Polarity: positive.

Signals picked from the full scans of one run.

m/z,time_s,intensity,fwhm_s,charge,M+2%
144.983,932,5.2e1,19,-,-
311.258,932,4.2e1,11,-,-
707.443,933,9.5e1,10,-,-
316.202,933,7.9e1,7,-,-
701.408,933,6.5e1,6,-,-
673.425,933,5.7e1,7,-,-
725.436,933,5.4e1,5,-,-
473.315,933,3.9e1,7,-,-
859.438,933,3.2e1,8,-,-
469.296,933,3.0e1,5,-,-
291.195,933,6.2e1,7,-,-
182.960,933,4.9e1,4,-,-
761.488,933,4.3e1,5,-,-
505.395,933,3.9e1,5,-,-
668.408,933,3.5e1,4,-,-
963.615,933,3.4e1,4,-,-
445.316,933,3.2e1,4,-,-
796.585,934,1.1e2,4,-,-
343.225,934,6.8e1,8,-,-
741.442,934,6.7e1,8,-,-
722.478,934,6.0e1,5,-,-
688.434,934,5.7e1,9,-,-
607.289,934,5.4e1,9,-,-
705.413,934,4.9e1,2,-,-
724.476,934,4.9e1,13,-,-
647.394,934,4.3e1,10,-,-
695.412,934,3.9e1,5,-,-
687.272,934,3.8e1,4,-,-
829.500,934,3.6e1,4,-,-
359.227,934,3.3e1,9,-,-
431.253,934,3.0e1,4,-,-
665.409,934,1.1e2,6,1,-
572.471,934,7.5e1,4,-,-
333.200,934,5.5e1,3,-,-
654.279,934,4.7e1,6,-,-
417.235,934,4.0e1,5,-,-
653.263,935,9.4e1,7,-,-
467.278,935,8.6e1,5,-,-
632.404,935,8.3e1,9,-,-
335.258,935,7.2e1,16,-,-
315.196,935,7.1e1,5,-,-
722.464,935,5.6e1,6,-,-
740.503,935,5.3e1,4,-,-
689.420,935,5.3e1,4,-,-
743.404,935,4.7e1,7,-,-
734.442,935,4.6e1,4,-,-
805.522,935,4.5e1,7,-,-
832.476,935,4.3e1,5,-,-
760.485,935,4.1e1,3,-,-
485.290,935,4.1e1,5,-,-
711.386,935,3.9e1,10,-,-
716.496,935,3.9e1,4,-,-
434.280,935,3.9e1,4,-,-
267.159,935,3.6e1,6,-,-
520.351,935,3.5e1,5,-,-
262.255,935,3.4e1,3,-,-
959.612,935,3.2e1,4,-,-
952.561,935,3.2e1,3,-,-
237.150,935,2.9e1,6,-,-
781.482,935,7.0e1,4,-,-
736.495,935,6.1e1,10,-,-
595.471,935,5.8e1,9,-,-
436.298,935,5.5e1,3,-,-
951.573,935,5.5e1,7,-,-
675.432,935,5.2e1,6,-,-
671.279,935,4.6e1,5,-,-
584.426,935,4.2e1,9,-,-
497.304,935,3.3e1,5,-,-
643.449,935,3.3e1,3,-,-
461.324,935,3.0e1,4,-,-
765.458,936,8.6e1,12,-,-
399.252,936,8.2e1,5,-,-
637.272,936,6.2e1,4,-,-
655.278,936,5.9e1,20,-,-
715.472,936,5.1e1,13,-,-
681.402,936,4.5e1,8,-,-
289.177,936,3.4e1,6,-,-
857.449,936,3.0e1,3,-,-
597.486,936,7.1e1,12,-,-
784.575,936,7.0e1,5,-,-
665.399,936,7.0e1,4,-,-
802.525,936,6.6e1,5,-,-
712.440,936,4.6e1,11,-,-
708.445,936,3.8e1,4,-,-
822.559,937,1.0e2,7,-,-
747.455,937,9.3e1,7,-,-
828.495,937,9.0e1,7,-,-
730.508,937,6.4e1,5,-,-
749.439,937,5.6e1,6,-,-
885.482,937,4.4e1,6,-,-
338.340,937,3.9e1,11,-,-
746.430,937,3.2e1,5,-,-
714.471,937,7.8e1,19,-,-
786.493,937,7.3e1,6,-,-
763.476,937,5.1e1,4,-,-
692.429,937,4.9e1,20,-,-
697.405,937,4.7e1,4,-,-
836.537,937,4.7e1,4,-,-
963.598,937,4.2e1,9,1,-
793.480,937,3.3e1,4,-,-
531.400,938,5.0e1,8,-,-
723.474,938,3.0e1,5,-,-
727.426,938,9.7e1,11,-,-
433.284,938,4.3e1,4,-,-
697.373,938,3.7e1,4,-,-
598.501,938,3.1e1,5,-,-
733.463,939,8.9e1,5,-,-
726.450,939,7.7e1,9,-,-
391.277,939,4.7e1,7,-,-
885.464,939,4.3e1,4,-,-
745.421,939,4.2e1,8,-,-
883.460,939,3.9e1,10,-,-
686.444,939,3.5e1,7,-,-
802.538,939,6.8e1,6,-,-
767.460,939,6.3e1,6,-,-
729.434,939,5.4e1,5,-,-
766.477,939,5.4e1,17,-,-
595.478,939,4.6e1,5,-,-
383.334,939,3.8e1,6,-,-
969.595,939,2.9e1,5,-,-
693.419,940,7.4e1,7,1,-
725.420,940,7.0e1,6,-,-
720.441,940,4.9e1,6,-,-
961.598,940,3.3e1,8,-,-
691.273,940,9.6e1,6,1,-
798.532,940,7.1e1,6,-,-
701.284,940,5.1e1,5,-,-
489.353,940,4.2e1,10,-,-
619.377,940,2.9e1,4,-,-
803.494,941,8.4e1,6,-,-
672.424,941,7.8e1,22,-,-
271.274,941,4.1e1,19,-,-
656.285,941,3.6e1,6,-,-
719.295,941,4.2e1,3,1,-
686.281,941,3.9e1,5,-,-
649.421,941,3.4e1,5,-,-
672.286,942,7.2e1,4,-,-
653.272,942,4.5e1,10,-,-
102.074,942,3.9e1,25,-,-
337.273,942,3.6e1,4,-,-
805.511,943,6.5e1,4,-,-
618.428,943,3.1e1,3,-,-
445.308,943,3.0e1,3,-,-
796.568,943,9.0e1,5,-,-
636.268,943,8.4e1,3,-,-
690.460,943,7.9e1,6,-,-
659.252,944,1.1e2,4,-,-
640.287,944,6.3e1,5,-,-
601.434,944,5.4e1,5,-,-
675.227,944,3.8e1,3,-,-
635.252,944,3.7e1,4,-,-
282.278,944,5.2e1,15,-,-
715.463,944,4.6e1,9,-,-
705.443,944,3.3e1,7,-,-
190.961,944,3.1e1,6,-,-
708.438,944,3.0e1,4,-,-
975.572,945,6.3e1,9,-,-
827.492,945,5.5e1,3,-,-
282.275,945,4.6e1,4,-,-
262.248,945,4.1e1,3,-,-
687.274,945,3.9e1,4,-,-
593.272,945,3.4e1,5,-,-
722.441,945,3.1e1,4,-,-
383.332,945,2.9e1,4,-,-
636.259,945,5.8e1,4,-,-
599.417,945,4.8e1,4,-,-
807.546,945,4.0e1,2,-,-
637.633,945,3.2e1,5,-,-
787.494,946,1.3e2,7,1,-
585.452,946,9.4e1,6,-,-
609.449,946,9.3e1,8,1,-
578.274,946,8.0e1,5,-,-
729.445,946,7.0e1,7,-,-
672.416,946,5.7e1,7,-,-
746.475,946,4.8e1,3,-,-
395.221,946,4.7e1,6,-,-
724.490,946,4.0e1,5,-,-
804.516,946,7.8e1,8,-,-
607.292,946,6.7e1,4,-,-
806.533,946,6.3e1,6,-,-
679.373,946,3.1e1,6,-,-
731.492,947,7.9e1,8,-,-
577.285,947,7.5e1,5,-,-
784.576,947,5.5e1,3,-,-
177.056,947,4.6e1,4,-,-
977.583,947,2.9e1,4,-,-
769.542,948,8.5e1,5,-,-
627.460,948,5.9e1,7,-,-
958.640,948,3.6e1,3,-,-
190.957,948,3.2e1,4,-,-
798.504,948,5.3e1,4,-,-
177.052,948,4.5e1,10,-,-
817.502,948,3.9e1,4,-,-
675.450,948,3.6e1,6,-,-
596.470,948,3.0e1,9,-,-
371.311,948,2.9e1,6,-,-
803.472,949,8.6e1,12,-,-
529.386,949,6.3e1,5,1,-
752.479,949,6.2e1,12,-,-
770.556,949,4.3e1,3,-,-
608.304,949,4.3e1,5,-,-
778.534,949,1.1e2,8,-,-
789.510,949,8.7e1,5,-,-
731.505,949,7.0e1,18,-,-
832.510,949,6.5e1,5,-,-
633.416,949,6.5e1,4,-,-
144.981,949,5.1e1,7,-,-
643.259,949,4.8e1,10,-,-
791.489,949,4.3e1,9,-,-
708.445,949,3.8e1,3,-,-
182.960,949,3.5e1,5,-,-
651.437,950,7.1e1,15,-,-
607.285,950,6.7e1,5,-,-
595.469,950,4.9e1,6,1,-
383.252,950,4.6e1,5,-,-
964.627,950,3.8e1,5,-,-
689.429,950,3.6e1,2,-,-
697.383,950,3.2e1,4,-,-
570.491,950,2.9e1,5,-,-
554.516,950,8.2e1,4,-,-
529.391,950,7.1e1,6,1,-
631.394,950,4.1e1,6,-,-
793.491,950,3.0e1,5,-,-
781.510,951,8.7e1,10,-,-
789.495,951,7.8e1,11,-,-
822.535,951,7.2e1,7,-,-
618.422,951,4.1e1,5,-,-
762.487,951,3.1e1,3,-,-
188.957,951,3.0e1,7,-,-
801.460,951,8.4e1,9,-,-
149.024,951,7.5e1,39,-,-
615.410,951,6.8e1,4,-,-
335.259,951,5.8e1,7,-,-
599.408,951,5.7e1,3,-,-
740.525,951,4.7e1,7,-,-
613.476,951,3.4e1,4,-,-
969.569,951,3.2e1,8,-,-
736.506,951,3.0e1,5,-,-
738.538,952,9.7e1,11,-,-
954.564,952,8.3e1,4,1,-
763.471,952,7.3e1,4,-,-
590.481,952,4.8e1,13,-,-
486.259,952,3.9e1,6,-,-
692.446,952,3.5e1,7,-,-
747.491,952,1.2e2,8,-,-
690.469,952,1.0e2,28,1,-
554.509,952,9.4e1,6,-,-
912.545,952,4.6e1,7,-,-
794.517,953,6.9e1,5,-,-
823.535,953,4.7e1,9,-,-
584.436,953,4.5e1,8,-,-
563.468,953,4.2e1,10,-,-
907.581,953,3.4e1,7,-,-
774.523,953,1.1e2,13,1,-
795.535,953,5.4e1,4,-,-
729.456,953,5.1e1,10,-,-
765.480,953,5.0e1,7,-,-
958.651,953,4.8e1,14,-,-
831.498,954,1.0e2,4,-,-
865.483,954,6.6e1,15,-,-
585.442,954,5.8e1,8,-,-
737.457,954,4.4e1,9,-,-
860.525,954,4.3e1,7,-,-
487.258,954,3.3e1,6,-,-
583.432,954,9.5e1,13,-,-
871.504,954,6.9e1,19,-,-
748.486,954,6.8e1,5,-,-
229.141,954,5.0e1,32,-,-
595.480,954,4.6e1,5,-,-
177.055,954,4.3e1,8,-,-
945.554,954,3.6e1,9,-,-
653.264,955,1.2e2,7,-,-
787.486,955,9.6e1,7,1,-
554.516,955,6.7e1,4,1,-
809.555,955,4.0e1,5,-,-
484.385,955,3.2e1,8,-,-
146.983,955,3.0e1,24,-,-
636.259,955,1.3e2,6,-,-
829.490,955,9.8e1,4,-,-
805.517,955,5.7e1,4,1,-
635.254,955,4.9e1,3,-,-
391.284,955,4.7e1,12,-,-
647.389,955,4.6e1,5,-,-
795.519,955,4.2e1,5,-,-
794.534,955,4.2e1,5,-,-
779.524,955,3.6e1,4,-,-
900.549,955,3.5e1,12,-,-
652.258,955,3.4e1,5,-,-
182.961,955,2.9e1,5,-,-
770.564,955,2.9e1,4,-,-
685.255,956,8.3e1,5,-,-
808.562,956,7.1e1,10,1,-
671.267,956,6.3e1,7,-,-
663.382,956,4.6e1,11,-,-
660.290,956,4.1e1,4,-,-
959.639,956,3.6e1,3,-,-
603.455,956,3.4e1,9,-,-
703.255,956,3.3e1,4,-,-
911.537,956,9.0e1,18,-,-
631.399,956,6.6e1,5,-,-
352.319,956,6.2e1,6,-,-
783.572,956,5.8e1,8,-,-
654.264,956,5.6e1,4,-,-
102.075,956,4.8e1,17,-,-
569.418,956,2.9e1,14,-,-
755.523,957,8.6e1,8,-,-
655.282,957,5.6e1,6,-,-
651.258,957,3.3e1,2,-,-
616.419,957,1.2e2,3,-,-
661.299,957,1.0e2,3,-,-
665.402,957,7.9e1,6,1,-
315.195,957,7.3e1,6,-,-
866.529,957,6.3e1,8,-,-
486.264,957,4.4e1,4,-,-
667.430,957,4.2e1,3,-,-
704.419,957,4.2e1,9,-,-
802.468,957,3.7e1,4,-,-
706.447,957,3.7e1,3,-,-
649.410,958,1.3e2,6,-,-
435.289,958,1.2e2,5,1,-
632.411,958,6.1e1,5,-,-
343.220,958,5.2e1,6,-,-
912.536,958,4.8e1,10,-,-
547.427,958,4.6e1,9,-,-
382.249,958,4.4e1,3,-,-
221.152,958,4.2e1,5,-,-
728.513,958,3.9e1,5,-,-
407.255,958,3.5e1,4,-,-
289.182,958,3.2e1,4,-,-
333.211,958,3.2e1,7,-,-
1023.516,958,2.9e1,12,-,-
451.282,958,1.1e2,7,1,-
313.273,958,1.0e2,15,-,-
381.242,958,7.1e1,5,-,-
651.424,958,6.3e1,6,-,-
786.483,958,5.9e1,5,-,-
291.196,958,5.1e1,5,-,-
960.661,958,5.0e1,16,-,-
341.211,958,4.5e1,6,-,-
453.291,958,3.6e1,2,-,-
434.279,958,3.5e1,4,-,-
163.111,958,3.5e1,6,-,-
626.281,958,3.4e1,5,-,-
645.272,959,8.6e1,6,-,-
574.490,959,6.5e1,15,-,-
467.279,959,6.3e1,4,-,-
833.498,959,5.9e1,3,-,-
651.439,959,5.8e1,7,-,-
383.364,959,5.6e1,6,-,-
662.432,959,4.3e1,3,-,-
237.148,959,4.2e1,3,-,-
289.178,959,3.6e1,5,-,-
282.280,959,3.5e1,5,-,-
335.257,959,9.4e1,15,-,-
660.434,960,7.6e1,5,-,-
940.597,960,7.3e1,10,-,-
585.447,960,4.5e1,7,-,-
691.473,960,4.3e1,12,-,-
293.281,960,3.1e1,4,-,-
314.272,960,2.9e1,6,-,-
547.435,960,5.2e1,5,-,-
102.079,961,5.7e1,5,-,-
905.516,961,4.5e1,7,-,-
467.370,961,4.4e1,9,-,-
746.476,961,3.5e1,3,-,-
847.468,961,3.2e1,10,-,-
610.457,961,1.1e2,5,-,-
807.539,961,6.6e1,2,-,-
826.519,961,6.2e1,9,-,-
507.404,961,5.8e1,16,-,-
745.435,961,5.0e1,3,-,-
426.391,961,4.1e1,7,-,-
872.513,961,3.8e1,6,-,-
956.577,961,3.5e1,3,-,-
827.481,962,1.1e2,6,-,-
595.474,962,4.3e1,5,-,-
170.097,962,2.9e1,10,-,-
806.546,962,1.1e2,5,-,-
627.460,962,8.8e1,6,-,-
789.517,962,7.4e1,5,1,-
758.557,962,6.8e1,4,-,-
593.278,962,5.0e1,5,-,-
739.400,962,4.4e1,5,-,-
746.454,962,3.4e1,4,-,-
706.412,962,2.9e1,4,-,-
190.959,962,2.9e1,5,-,-
730.503,963,1.1e2,9,-,-
620.263,963,8.3e1,7,-,-
785.463,963,7.8e1,7,-,-
828.497,963,6.5e1,4,-,-
571.467,963,4.6e1,5,-,-
177.053,963,4.4e1,9,-,-
889.576,963,3.8e1,4,-,-
867.539,963,3.2e1,5,-,-
814.509,963,3.0e1,3,-,-
939.590,964,1.1e2,6,-,-
649.416,964,3.8e1,4,-,-
674.434,964,5.4e1,4,-,-
716.578,964,3.2e1,2,-,-
601.436,965,6.6e1,6,-,-
